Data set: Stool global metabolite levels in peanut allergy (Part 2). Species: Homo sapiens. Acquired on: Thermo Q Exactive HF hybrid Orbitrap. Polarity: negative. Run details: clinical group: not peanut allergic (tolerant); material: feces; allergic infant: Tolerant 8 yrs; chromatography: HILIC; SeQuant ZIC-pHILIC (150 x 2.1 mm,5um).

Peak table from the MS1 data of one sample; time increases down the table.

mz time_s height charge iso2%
188.0349 340 1.5e5 - -
183.1017 340 1.0e5 - -
239.0669 340 5.4e4 - -
337.0891 340 4.9e4 - -
253.1440 340 4.5e4 - -
100.9846 341 2.2e5 - -
255.0884 341 2.2e5 - -
103.0388 341 1.5e5 - -
196.0614 341 9.1e4 - -
112.0158 341 8.7e4 - -
136.9906 341 7.3e4 - -
204.0873 341 7.0e4 - -
195.1009 341 6.8e4 - -
424.1028 341 5.6e4 - -
170.0455 341 5.0e4 - -
357.0825 341 4.7e4 - -
135.0114 341 4.6e4 - -
95.9790 341 4.5e4 - -
113.0231 343 1.4e5 - -
124.0395 343 6.3e4 - -
320.0731 343 5.8e4 - -
249.0612 343 5.6e4 - -
244.1126 343 4.6e4 - -
241.1439 345 1.0e5 - -
114.0552 345 7.9e4 - -
92.0205 345 5.7e4 - -
166.0448 345 4.9e4 - -
303.0723 345 4.5e4 - -
80.9641 345 4.4e4 - -
213.0624 346 2.3e5 - -
347.1134 346 1.9e5 - -
167.0454 346 1.7e5 - -
226.0718 346 1.6e5 - -
277.1191 346 1.5e5 - -
267.1462 346 1.4e5 - -
166.9816 346 1.3e5 - -
130.0866 346 1.1e5 - -
106.0400 346 9.9e4 - -
126.9965 346 9.6e4 - -
116.0708 346 8.8e4 - -
203.9965 346 8.1e4 - -
196.0489 346 6.9e4 - -
170.0942 346 6.4e4 - -
115.0446 346 6.3e4 - -
146.4229 346 5.7e4 - -
168.0135 346 5.6e4 - -
176.0922 346 5.6e4 - -
230.0667 346 4.7e4 - -
423.0711 346 4.5e4 - -
256.0920 346 4.4e4 - -
222.0767 347 3.1e5 - -
112.0161 347 2.5e5 - -
151.0118 347 2.5e5 - -
231.0871 347 1.9e5 - -
201.0400 347 1.4e5 - -
361.0457 347 1.4e5 - -
166.9812 347 1.4e5 - -
168.0660 347 1.3e5 - -
117.0548 347 1.3e5 - -
217.0713 347 1.3e5 - -
293.1507 347 8.7e4 - -
153.0663 347 8.6e4 - -
271.1555 347 8.0e4 - -
135.0446 347 7.9e4 - -
160.4267 347 7.4e4 - -
276.1088 347 5.6e4 - -
166.0250 347 5.6e4 - -
169.0502 347 5.4e4 - -
226.1082 347 5.3e4 - -
488.2405 347 5.3e4 - -
154.0866 347 5.2e4 - -
453.1375 347 5.1e4 - -
143.0888 347 4.9e4 - -
240.1360 347 4.7e4 - -
272.1138 347 4.7e4 - -
208.0752 349 1.7e5 - -
195.0021 349 1.4e5 - -
183.0295 349 7.6e4 - -
385.1436 349 7.3e4 - -
133.0013 349 5.8e4 - -
215.0754 349 5.5e4 - -
249.0875 349 5.5e4 - -
126.0383 349 5.0e4 - -
127.0392 349 4.5e4 - -
358.1980 350 8.8e4 - -
311.1247 350 7.7e4 - -
110.7418 350 7.2e4 - -
176.0376 350 6.6e4 - -
111.2971 350 6.3e4 - -
178.0503 350 4.9e4 - -
138.0187 350 4.5e4 - -
115.0392 351 2.4e5 - -
112.0162 351 2.0e5 - -
487.2372 351 1.8e5 - -
158.0453 351 1.7e5 - -
228.0874 351 1.4e5 - -
167.0457 351 1.4e5 - -
188.1116 351 1.3e5 - -
227.1034 351 1.2e5 - -
115.0756 351 1.1e5 - -
